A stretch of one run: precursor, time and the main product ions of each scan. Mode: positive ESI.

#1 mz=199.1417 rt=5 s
84.0769 / 25
98.9563 / 34
115.0451 / 26
116.9447 / 38
138.9615 / 40
157.0744 / 26
157.0904 / 75
157.9653 / 100
180.9699 / 32
181.0089 / 25

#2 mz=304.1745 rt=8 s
69.0326 / 7
88.1083 / 13
111.1123 / 8
113.0546 / 100
183.9438 / 15
221.0463 / 5
243.9999 / 10
244.0359 / 7
287.1359 / 26
287.2136 / 8

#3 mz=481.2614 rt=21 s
136.9397 / 100
202.9686 / 7
218.9431 / 75
234.9169 / 22
284.9720 / 8
300.9464 / 73
316.9203 / 84
382.9506 / 15
398.9214 / 11
481.2597 / 58

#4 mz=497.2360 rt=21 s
136.9398 / 15
218.9423 / 11
234.9169 / 8
300.9472 / 6
316.9199 / 16
332.8948 / 3
398.9239 / 6
414.8956 / 1
495.6554 / 1
497.2358 / 100

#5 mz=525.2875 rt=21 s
112.8953 / 36
114.8920 / 52
268.8344 / 32
270.8266 / 47
278.9000 / 100
292.8734 / 25
294.8759 / 22
426.7647 / 30
427.1629 / 32
442.9053 / 61

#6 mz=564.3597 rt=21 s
112.8953 / 44
136.9388 / 73
218.9407 / 38
292.8759 / 52
294.8745 / 50
300.9482 / 48
301.9502 / 49
465.9585 / 51
466.7819 / 94
564.3622 / 100

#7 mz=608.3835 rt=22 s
112.8968 / 17
136.9391 / 19
218.9428 / 12
292.8735 / 35
428.1684 / 15
510.5981 / 19
510.7729 / 20
526.7302 / 13
591.3509 / 19
608.3855 / 100

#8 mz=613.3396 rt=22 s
136.9400 / 45
218.9420 / 28
234.9161 / 43
236.9157 / 39
316.9203 / 48
318.9193 / 45
332.8939 / 33
334.8952 / 46
416.8951 / 46
514.8765 / 100

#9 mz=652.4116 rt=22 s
112.8952 / 26
292.8759 / 100
308.8499 / 24
316.9186 / 20
456.7132 / 23
456.8770 / 25
472.8589 / 40
554.6945 / 55
554.8556 / 93
652.4047 / 46

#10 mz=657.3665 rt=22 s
114.8935 / 36
136.9387 / 76
234.9153 / 43
292.8760 / 100
294.8709 / 40
308.8524 / 44
332.8958 / 64
458.8713 / 40
558.6960 / 39
558.8604 / 46

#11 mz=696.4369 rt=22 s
112.8943 / 33
136.9391 / 37
234.9153 / 40
268.8317 / 54
292.8725 / 80
294.8730 / 58
498.9036 / 34
516.6680 / 65
598.8790 / 55
696.4304 / 100

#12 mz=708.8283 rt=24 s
136.9385 / 22
218.9413 / 16
234.9163 / 52
316.9195 / 52
332.8937 / 59
414.8960 / 45
512.8740 / 82
528.8480 / 15
610.8511 / 100
708.8267 / 79

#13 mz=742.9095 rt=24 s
218.9426 / 21
300.9455 / 47
316.9197 / 35
398.9224 / 15
464.9518 / 25
480.9230 / 38
562.9281 / 55
578.9012 / 28
644.9312 / 20
742.9075 / 100

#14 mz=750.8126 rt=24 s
292.8755 / 57
316.9205 / 17
332.8934 / 11
456.8796 / 13
472.8565 / 43
488.8295 / 12
554.8605 / 33
570.8353 / 41
652.8368 / 36
750.8133 / 100

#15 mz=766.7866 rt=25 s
292.8758 / 63
308.8496 / 20
316.9201 / 23
390.8496 / 13
472.8530 / 32
488.8264 / 39
570.8336 / 44
586.8101 / 44
668.8133 / 25
766.7858 / 100

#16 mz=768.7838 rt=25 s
292.8783 / 52
294.8737 / 77
310.8471 / 35
316.9178 / 35
392.9097 / 42
474.8488 / 50
490.8244 / 79
572.8280 / 95
588.8027 / 82
670.8068 / 100

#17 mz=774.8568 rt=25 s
218.9427 / 19
316.9205 / 54
398.9240 / 20
414.8987 / 18
480.9272 / 22
496.9008 / 50
578.9056 / 44
594.8748 / 55
676.8793 / 32
774.8545 / 100

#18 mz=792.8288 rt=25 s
234.9164 / 20
316.9195 / 29
318.9168 / 17
332.8939 / 18
498.9002 / 20
514.8715 / 33
596.8754 / 38
612.8501 / 40
694.8467 / 29
792.8275 / 100

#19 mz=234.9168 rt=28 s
136.9408 / 100
179.1055 / 2
234.9171 / 23

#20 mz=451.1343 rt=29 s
112.8971 / 3
331.1335 / 3
353.0972 / 4
368.8660 / 4
395.0944 / 8
433.2249 / 4
434.1451 / 3
434.1645 / 5
434.2135 / 7
451.1339 / 100

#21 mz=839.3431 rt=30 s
425.1354 / 43
453.1660 / 100
839.3376 / 12

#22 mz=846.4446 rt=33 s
119.0854 / 14
135.0802 / 5
281.1381 / 12
295.1172 / 4
397.2004 / 4
413.8910 / 1
415.2099 / 100
432.2368 / 49
846.4393 / 19

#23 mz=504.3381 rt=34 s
88.1128 / 100
89.1162 / 35
90.1199 / 4
119.0847 / 7
415.2032 / 3
415.2170 / 2
487.2263 / 6
502.7134 / 5

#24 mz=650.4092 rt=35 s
119.0852 / 5
219.1738 / 53
236.1227 / 2
281.1468 / 2
415.2135 / 19
432.2261 / 2
437.1910 / 9
453.1631 / 4
454.1757 / 10
650.4072 / 100

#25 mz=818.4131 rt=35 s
119.0858 / 11
135.0803 / 3
267.1219 / 2
281.1394 / 5
295.1168 / 2
387.1802 / 26
404.2069 / 15
415.2133 / 100
432.2384 / 51
818.4107 / 28

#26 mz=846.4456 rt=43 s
119.0861 / 12
135.0808 / 4
281.1394 / 9
295.1181 / 2
397.2021 / 3
415.2116 / 100
432.2383 / 36
846.4420 / 15

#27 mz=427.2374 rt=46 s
59.0633 / 27
133.0845 / 2
177.1143 / 2
344.9830 / 4
356.2633 / 2
391.1909 / 2
409.3069 / 7
410.3135 / 2
418.8030 / 3
427.2369 / 100

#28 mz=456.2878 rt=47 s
59.0623 / 3
88.1137 / 68
327.2036 / 4
439.3253 / 13
456.2885 / 100

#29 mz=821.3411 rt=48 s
407.1378 / 13
407.1826 / 21
435.1623 / 1
437.1929 / 31
453.1677 / 100

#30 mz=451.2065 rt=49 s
331.1329 / 19
339.0379 / 5
377.0963 / 15
387.1954 / 15
391.1646 / 22
395.1032 / 21
433.1541 / 15
433.8910 / 9
434.1762 / 11
451.2107 / 100

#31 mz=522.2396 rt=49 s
147.1144 / 1
260.9949 / 6
337.0251 / 11
393.0855 / 46
437.1964 / 2
449.1499 / 100
454.1744 / 1
466.1760 / 4
505.2141 / 12
522.2399 / 20

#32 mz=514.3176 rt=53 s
83.0875 / 2
100.1136 / 21
119.0861 / 9
135.0803 / 2
281.1381 / 2
371.2286 / 1
415.2108 / 20
454.1589 / 1
497.3669 / 3
514.3179 / 100

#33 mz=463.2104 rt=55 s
59.0627 / 17
329.2762 / 1
365.1359 / 11
381.1093 / 16
381.3388 / 3
403.1469 / 2
403.1886 / 2
421.2584 / 2
446.3221 / 3
463.2139 / 100

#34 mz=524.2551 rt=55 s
231.0789 / 1
331.1316 / 12
377.0901 / 6
386.2935 / 2
387.1950 / 6
395.1042 / 22
433.1561 / 7
451.1646 / 100
507.2220 / 9
524.2596 / 27

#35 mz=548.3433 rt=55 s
89.0611 / 2
133.0855 / 3
177.1116 / 2
257.2480 / 3
283.1752 / 4
451.3634 / 55
468.3889 / 100
489.2597 / 3
492.1185 / 2
531.3611 / 2

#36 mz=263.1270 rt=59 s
82.9982 / 46
95.0475 / 11
101.0074 / 60
104.9946 / 19
143.0188 / 20
143.0553 / 100
203.0763 / 33
203.1118 / 70
217.1200 / 9
263.1291 / 59

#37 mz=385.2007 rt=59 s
59.0634 / 8
88.1118 / 4
133.0645 / 100
235.1258 / 6
251.1272 / 58
265.1504 / 39
324.9970 / 4
325.1615 / 10
367.1935 / 10
385.2002 / 24

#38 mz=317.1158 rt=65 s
196.9154 / 2
196.9530 / 2
246.2300 / 2
256.9647 / 11
257.0093 / 1
264.2346 / 1
281.2621 / 1
282.2514 / 13
300.2637 / 6
317.1150 / 100

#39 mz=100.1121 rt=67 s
53.0428 / 5
53.0549 / 1
54.8944 / 3
55.0574 / 100
55.0780 / 2
58.0671 / 3
72.0809 / 1
81.0716 / 2
83.0873 / 66
100.1140 / 84

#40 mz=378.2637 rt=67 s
55.0577 / 2
83.0867 / 10
88.1145 / 2
100.1125 / 100
149.0226 / 1
256.9612 / 7
257.9686 / 9
279.0933 / 5
296.2532 / 3
378.2639 / 66

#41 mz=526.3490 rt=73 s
104.1073 / 3
133.1020 / 3
287.2549 / 3
311.2425 / 3
337.2713 / 5
354.2816 / 4
385.2744 / 78
467.2749 / 30
508.2835 / 25
526.3423 / 100

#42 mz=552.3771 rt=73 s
104.1056 / 8
184.0737 / 18
476.2994 / 2
476.3172 / 7
493.2900 / 4
494.3245 / 100
503.3284 / 3
522.7729 / 4
534.3167 / 7
552.3804 / 17

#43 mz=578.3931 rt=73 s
104.1074 / 2
184.0729 / 16
502.3306 / 7
520.3414 / 100
578.3934 / 14

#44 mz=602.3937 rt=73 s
104.1068 / 2
184.0734 / 12
526.3314 / 6
544.3405 / 100
602.3912 / 14

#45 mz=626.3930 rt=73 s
104.1068 / 2
184.0737 / 9
550.3294 / 6
566.3109 / 1
568.3405 / 100
626.3950 / 13

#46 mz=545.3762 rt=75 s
86.0977 / 4
104.1077 / 21
105.1105 / 6
125.0001 / 7
166.0622 / 2
184.0736 / 100
185.0766 / 35
258.1120 / 3
527.3354 / 65
543.6086 / 4

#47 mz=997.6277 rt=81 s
184.0721 / 2
496.3398 / 7
502.3273 / 3
520.3389 / 100
542.3184 / 3
567.3335 / 1
582.2906 / 1
583.3073 / 2
811.4996 / 1
997.6261 / 46

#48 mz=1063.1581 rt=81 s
184.0736 / 1
483.2518 / 1
484.2558 / 1
520.3408 / 5
542.3231 / 4
543.3264 / 4
544.3389 / 5
1039.6787 / 3
1040.6757 / 3
1063.1617 / 100

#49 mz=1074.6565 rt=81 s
520.3419 / 2
542.3222 / 9
543.3256 / 3
544.3339 / 3
566.3201 / 3
1016.6627 / 3
1061.6549 / 7
1062.6655 / 8
1063.6752 / 10
1074.6583 / 100

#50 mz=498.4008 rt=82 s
86.0974 / 3
89.0607 / 2
124.9995 / 5
133.0858 / 4
184.0735 / 100
185.0763 / 47
186.0780 / 35
327.2019 / 13
480.3377 / 11
481.3744 / 10

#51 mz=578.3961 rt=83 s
104.1077 / 2
184.0729 / 11
451.1636 / 1
502.3274 / 7
520.3398 / 100
561.2750 / 1
578.3926 / 15

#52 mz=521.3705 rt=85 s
86.0978 / 5
104.1077 / 24
105.1109 / 7
125.0003 / 6
184.0734 / 100
185.0763 / 31
338.2773 / 4
444.2604 / 3
503.3341 / 58
519.6912 / 4

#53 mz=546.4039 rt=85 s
86.0978 / 3
104.1078 / 13
124.9996 / 4
184.0735 / 100
258.1108 / 2
363.2924 / 2
528.3458 / 31
529.3754 / 6
544.6171 / 2

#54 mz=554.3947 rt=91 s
104.1077 / 3
184.0737 / 16
478.3303 / 8
496.3414 / 100
554.3957 / 13

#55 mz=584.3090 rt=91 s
104.1081 / 4
184.0736 / 11
185.0769 / 2
421.2314 / 5
479.3355 / 5
496.3417 / 26
497.3441 / 100
524.3301 / 2
525.2412 / 13
584.3102 / 77

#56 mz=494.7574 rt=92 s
88.1162 / 24
183.0411 / 22
184.0714 / 100
431.1819 / 45
464.2723 / 62
472.7798 / 23
473.2701 / 23
476.3172 / 59
477.2125 / 24
478.3370 / 39

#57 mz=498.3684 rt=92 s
86.0977 / 5
104.1076 / 23
105.1104 / 10
124.9995 / 7
184.0736 / 100
185.0766 / 48
186.0782 / 39
315.2813 / 6
480.3372 / 68
496.7591 / 4

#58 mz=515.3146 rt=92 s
104.1079 / 9
162.9480 / 2
240.1017 / 2
313.2739 / 3
419.2590 / 1
431.1898 / 3
478.2594 / 2
478.3299 / 13
485.7806 / 5
515.3151 / 100

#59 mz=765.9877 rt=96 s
104.1072 / 2
313.2732 / 1
459.2480 / 26
518.3234 / 100
534.2913 / 2
765.9860 / 25

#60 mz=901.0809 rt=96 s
104.1068 / 6
459.2454 / 9
518.3214 / 44
519.3286 / 1
532.3385 / 2
534.2932 / 7
744.4313 / 3
773.9664 / 28
845.4113 / 4
901.0829 / 100

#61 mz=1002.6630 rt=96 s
184.0741 / 1
459.2488 / 1
478.3289 / 1
496.3392 / 9
510.3564 / 1
518.3210 / 5
599.4380 / 1
754.9928 / 1
991.6734 / 31
1002.6578 / 100

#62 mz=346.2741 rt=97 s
98.9844 / 11
174.9927 / 4
176.9901 / 4
229.0005 / 1
250.9984 / 3
252.9967 / 7
329.0058 / 22
329.0824 / 2
329.2493 / 3
346.2753 / 100

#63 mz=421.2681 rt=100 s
59.0619 / 5
112.9993 / 23
169.0256 / 100
253.2531 / 2
257.0050 / 3
262.9871 / 4
338.9669 / 3
338.9836 / 2
361.1785 / 5
404.1587 / 4

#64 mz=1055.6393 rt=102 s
475.2223 / 1
501.2425 / 1
522.3588 / 2
523.3585 / 1
534.2972 / 11
544.3353 / 1
560.3109 / 12
1055.6530 / 100

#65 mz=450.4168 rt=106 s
59.0653 / 2
88.1131 / 76
321.0291 / 5
415.3086 / 4
417.2461 / 3
432.2941 / 2
433.1530 / 16
433.2108 / 4
433.3344 / 6
450.4167 / 100

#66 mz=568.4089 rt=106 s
104.1070 / 3
184.0734 / 35
363.2957 / 1
492.3473 / 6
509.2638 / 18
510.3586 / 100
523.3578 / 3
566.5372 / 1
566.5849 / 1
568.4095 / 12

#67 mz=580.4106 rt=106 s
104.1073 / 2
184.0741 / 11
504.3461 / 7
522.3577 / 100
580.4108 / 15

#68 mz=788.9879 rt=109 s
104.1056 / 2
504.3449 / 4
522.3671 / 6
528.3661 / 3
532.3431 / 3
533.3531 / 2
544.3335 / 14
545.3287 / 7
545.3488 / 7
788.9978 / 100

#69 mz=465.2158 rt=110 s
119.0843 / 10
220.1247 / 25
223.1478 / 8
235.1480 / 100
237.1648 / 21
259.0146 / 12
281.1100 / 10
313.1395 / 6
331.1464 / 53
465.2195 / 36

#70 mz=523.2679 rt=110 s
59.0622 / 4
86.0970 / 4
104.1074 / 21
105.1097 / 6
125.0001 / 5
184.0736 / 100
185.0769 / 27
340.2963 / 5
505.3512 / 60
523.2676 / 11

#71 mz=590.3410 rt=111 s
100.1123 / 5
183.0431 / 6
229.0020 / 23
379.1074 / 7
417.1705 / 2
435.1706 / 100
473.2642 / 11
491.2333 / 29
531.2476 / 7
532.3368 / 20

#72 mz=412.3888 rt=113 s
59.0622 / 39
88.1151 / 2
100.1120 / 21
102.1380 / 2
313.1609 / 2
325.1883 / 2
334.1693 / 3
353.1835 / 2
377.3100 / 6
412.3933 / 100

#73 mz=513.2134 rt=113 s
104.1062 / 2
184.0722 / 4
185.0754 / 2
186.0777 / 3
327.1980 / 1
393.1811 / 2
457.1521 / 100
495.3503 / 3
510.3553 / 1
513.2150 / 37

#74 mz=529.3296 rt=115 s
104.1060 / 7
327.2930 / 4
329.2104 / 4
330.2074 / 3
445.2021 / 3
473.1268 / 17
492.3413 / 8
492.3580 / 5
499.7899 / 5
529.3297 / 100

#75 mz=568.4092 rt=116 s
104.1078 / 3
184.0740 / 14
492.3461 / 7
510.3580 / 100
568.4087 / 14

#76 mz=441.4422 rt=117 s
88.1136 / 100
89.1186 / 5
100.1097 / 6
241.1607 / 7
321.2066 / 19
336.3353 / 10
354.2068 / 11
381.1355 / 7
406.2750 / 7
441.4381 / 87

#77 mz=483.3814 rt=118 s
89.0608 / 17
104.1083 / 6
133.0859 / 28
134.0896 / 9
177.1130 / 11
178.1156 / 7
239.1512 / 4
283.1758 / 81
284.1795 / 100
466.3825 / 62

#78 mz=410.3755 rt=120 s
59.0627 / 32
100.1119 / 3
149.0249 / 3
179.1042 / 2
308.2162 / 2
311.1944 / 2
352.3177 / 3
375.2454 / 4
393.3193 / 2
410.3740 / 100

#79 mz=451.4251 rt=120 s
100.1126 / 7
244.9900 / 2
322.0300 / 4
335.2968 / 5
352.3219 / 25
378.1047 / 2
433.1602 / 4
433.3197 / 3
434.1580 / 100
451.4262 / 20

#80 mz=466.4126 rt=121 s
133.0893 / 3
239.1489 / 22
255.2278 / 2
337.0166 / 3
403.3569 / 5
413.3482 / 5
421.3537 / 4
449.2362 / 5
449.3634 / 4
466.4113 / 100

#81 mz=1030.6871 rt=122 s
104.1051 / 1
104.1111 / 3
497.3581 / 5
532.3380 / 11
542.3364 / 11
542.4070 / 8
548.2905 / 8
968.4281 / 14
970.4836 / 14
1030.6890 / 100

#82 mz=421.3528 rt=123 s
89.0602 / 8
133.0816 / 15
239.1532 / 100
256.9626 / 9
256.9986 / 33
300.9838 / 16
361.2324 / 21
362.2315 / 8
403.3382 / 9
421.3494 / 57

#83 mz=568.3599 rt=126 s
59.0630 / 1
104.1077 / 1
184.0726 / 43
385.2936 / 1
465.2364 / 5
492.3509 / 2
509.2589 / 1
510.3551 / 33
551.4646 / 1
568.3601 / 100

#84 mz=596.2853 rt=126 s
88.1134 / 26
171.1403 / 1
487.2787 / 2
536.1839 / 13
536.2838 / 16
536.4784 / 2
537.2815 / 4
537.3647 / 3
579.1732 / 5
596.2932 / 100

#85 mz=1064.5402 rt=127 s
88.1123 / 1
397.2003 / 2
531.2721 / 14
532.3378 / 3
533.3381 / 3
534.3158 / 4
576.3270 / 100
1064.5378 / 19

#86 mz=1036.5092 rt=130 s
119.0855 / 4
263.1255 / 2
307.1183 / 2
397.2016 / 6
411.1789 / 4
531.2749 / 100
547.2697 / 3
547.3582 / 2
548.3007 / 48
1036.5131 / 50

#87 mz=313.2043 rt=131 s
65.0386 / 2
91.0549 / 25
149.0241 / 37
205.0881 / 7
239.0695 / 1
253.2178 / 1
295.1956 / 100
296.1716 / 1
296.1981 / 3

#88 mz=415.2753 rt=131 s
119.0857 / 1
295.1954 / 100
313.2046 / 2
355.2174 / 11
355.2499 / 6

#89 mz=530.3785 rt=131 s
104.1087 / 1
131.0091 / 1
274.2736 / 1
285.2804 / 1
291.2914 / 1
341.3062 / 14
347.3149 / 5
427.2788 / 1
471.3072 / 32
530.3798 / 100

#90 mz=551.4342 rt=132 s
119.0855 / 16
120.0888 / 10
133.0652 / 4
184.0727 / 5
295.1951 / 100
399.2088 / 4
400.2124 / 3
491.2234 / 3
534.2855 / 92
551.4360 / 79

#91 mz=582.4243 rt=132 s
184.0732 / 30
506.3634 / 4
524.3729 / 100
582.4249 / 17

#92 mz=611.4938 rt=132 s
184.0735 / 14
294.2623 / 1
295.1953 / 97
313.2080 / 2
355.2182 / 4
506.3626 / 4
524.3721 / 64
551.4362 / 100
553.2527 / 2
569.4477 / 1

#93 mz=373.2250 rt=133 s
245.2279 / 15
246.2292 / 64
263.2415 / 16
264.2403 / 100
295.1949 / 65
315.1672 / 11
337.2693 / 13
338.2801 / 72
355.2203 / 13
356.2886 / 48

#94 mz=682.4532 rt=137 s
104.1074 / 4
412.2144 / 2
447.2234 / 4
503.2466 / 2
546.3513 / 3
554.3365 / 29
562.3218 / 4
605.1979 / 3
622.3371 / 100
682.4543 / 10

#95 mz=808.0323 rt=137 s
104.1058 / 2
341.3105 / 1
487.2804 / 22
546.3539 / 100
808.0336 / 30

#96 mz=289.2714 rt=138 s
55.0543 / 4
89.0610 / 31
107.0730 / 100
149.0935 / 10
219.1796 / 42
254.2242 / 9
272.2669 / 28

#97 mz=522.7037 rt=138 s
86.0984 / 10
104.1078 / 27
124.9999 / 12
166.0649 / 7
184.0752 / 100
459.2232 / 8
492.2924 / 10
501.3007 / 15
504.3359 / 52
506.3617 / 11

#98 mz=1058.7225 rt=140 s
487.2760 / 1
506.3647 / 1
524.3716 / 10
538.3838 / 1
546.3527 / 5
797.0430 / 1
1047.7385 / 45
1058.7225 / 100

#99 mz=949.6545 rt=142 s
487.2814 / 7
488.2815 / 4
524.3743 / 4
525.3785 / 7
546.3527 / 42
547.3574 / 22
808.0329 / 26
808.5319 / 100
885.5071 / 3
949.6644 / 72

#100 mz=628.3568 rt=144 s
104.1066 / 11
133.0863 / 4
415.2537 / 11
465.2365 / 29
487.2788 / 35
527.3841 / 3
546.3532 / 100
568.3312 / 12
611.4734 / 12
628.3558 / 83

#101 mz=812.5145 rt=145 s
104.1076 / 2
184.0735 / 3
506.3644 / 5
524.3698 / 11
530.3802 / 18
546.3530 / 2
547.3531 / 1
657.2670 / 2
760.3560 / 1
812.5124 / 100

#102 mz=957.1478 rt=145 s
104.1082 / 5
487.2790 / 7
546.3551 / 39
547.3627 / 1
562.3347 / 1
786.4891 / 2
816.0169 / 19
844.5850 / 1
901.4640 / 3
957.1465 / 100

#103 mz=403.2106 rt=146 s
88.1126 / 1
343.2058 / 14
343.2302 / 2
385.3009 / 2
386.3058 / 2
403.2137 / 100

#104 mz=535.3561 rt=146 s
104.1067 / 10
184.0714 / 8
341.3160 / 5
475.3008 / 6
487.2729 / 12
490.3115 / 12
506.3587 / 18
524.3704 / 41
526.3566 / 5
535.3542 / 100

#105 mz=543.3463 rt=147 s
104.1077 / 7
162.9456 / 1
341.3045 / 3
447.2227 / 1
459.2212 / 4
506.2968 / 2
506.3633 / 11
513.8080 / 4
541.6187 / 2
543.3450 / 100

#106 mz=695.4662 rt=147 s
59.0627 / 28
104.1074 / 8
262.0842 / 5
554.3339 / 100
554.8362 / 5
562.3186 / 7
580.5547 / 4
605.1936 / 6
664.2672 / 4
695.4592 / 43

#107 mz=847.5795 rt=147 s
104.1082 / 3
487.2805 / 8
546.3557 / 41
547.3561 / 6
572.3726 / 2
625.3096 / 3
706.4500 / 2
763.4580 / 4
816.5237 / 3
847.5799 / 100

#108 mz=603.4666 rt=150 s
59.0627 / 7
100.1122 / 7
101.1170 / 6
321.2096 / 93
395.1806 / 9
434.1558 / 17
483.1725 / 8
542.2314 / 14
545.3378 / 8
603.4681 / 100

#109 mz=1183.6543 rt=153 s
487.2699 / 3
487.2980 / 1
488.2889 / 4
531.2730 / 1
546.3554 / 84
547.3574 / 62
547.4345 / 1
1183.6591 / 100

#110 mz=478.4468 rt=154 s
88.1127 / 77
89.9190 / 1
395.2401 / 1
420.3549 / 2
461.3154 / 1
461.3483 / 1
478.4490 / 100

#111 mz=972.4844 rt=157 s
525.1808 / 3
581.2443 / 17
637.3071 / 100
638.3125 / 3
654.3348 / 33
972.4849 / 24

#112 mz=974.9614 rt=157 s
525.1788 / 2
581.2419 / 16
637.3069 / 100
638.3088 / 9
639.3090 / 5
640.3161 / 4
654.3328 / 21
659.2894 / 70
966.4547 / 5
974.9622 / 80

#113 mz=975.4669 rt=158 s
581.2447 / 14
582.2457 / 5
637.3062 / 81
638.3112 / 41
654.3327 / 14
655.3386 / 10
659.2886 / 67
660.2914 / 33
966.9458 / 6
975.4612 / 100

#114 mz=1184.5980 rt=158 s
119.0852 / 2
263.1267 / 1
307.1176 / 2
397.2013 / 5
411.1829 / 3
531.2756 / 100
548.3024 / 12
637.3069 / 8
654.3357 / 2
1184.6029 / 45

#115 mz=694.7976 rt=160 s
59.0630 / 9
393.0866 / 4
469.1162 / 6
525.1969 / 7
579.5400 / 51
581.2463 / 49
637.3089 / 90
656.2786 / 32
686.2954 / 39
694.8054 / 100

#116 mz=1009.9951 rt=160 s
88.1127 / 8
638.3145 / 11
639.3248 / 9
654.3190 / 4
659.2833 / 100
660.3024 / 6
724.4136 / 68
727.3995 / 8
980.0158 / 5
1010.0007 / 68

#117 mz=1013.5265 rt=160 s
376.3188 / 19
377.3195 / 13
581.2488 / 11
637.3051 / 100
654.3345 / 23
659.2917 / 21
736.4128 / 100
893.2689 / 6
974.9330 / 39
1013.5234 / 64

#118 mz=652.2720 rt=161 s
184.0734 / 8
305.0958 / 1
570.2264 / 1
579.2223 / 3
590.2247 / 1
635.2900 / 100
637.3128 / 2
644.3170 / 2

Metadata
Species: Rattus norvegicus
This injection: sex: Female; time: 106 week of age; treatment: 8 weeks exercise training; strain: low responder to training (LRT); material: plasma; method: RP LC-QTOF
Study: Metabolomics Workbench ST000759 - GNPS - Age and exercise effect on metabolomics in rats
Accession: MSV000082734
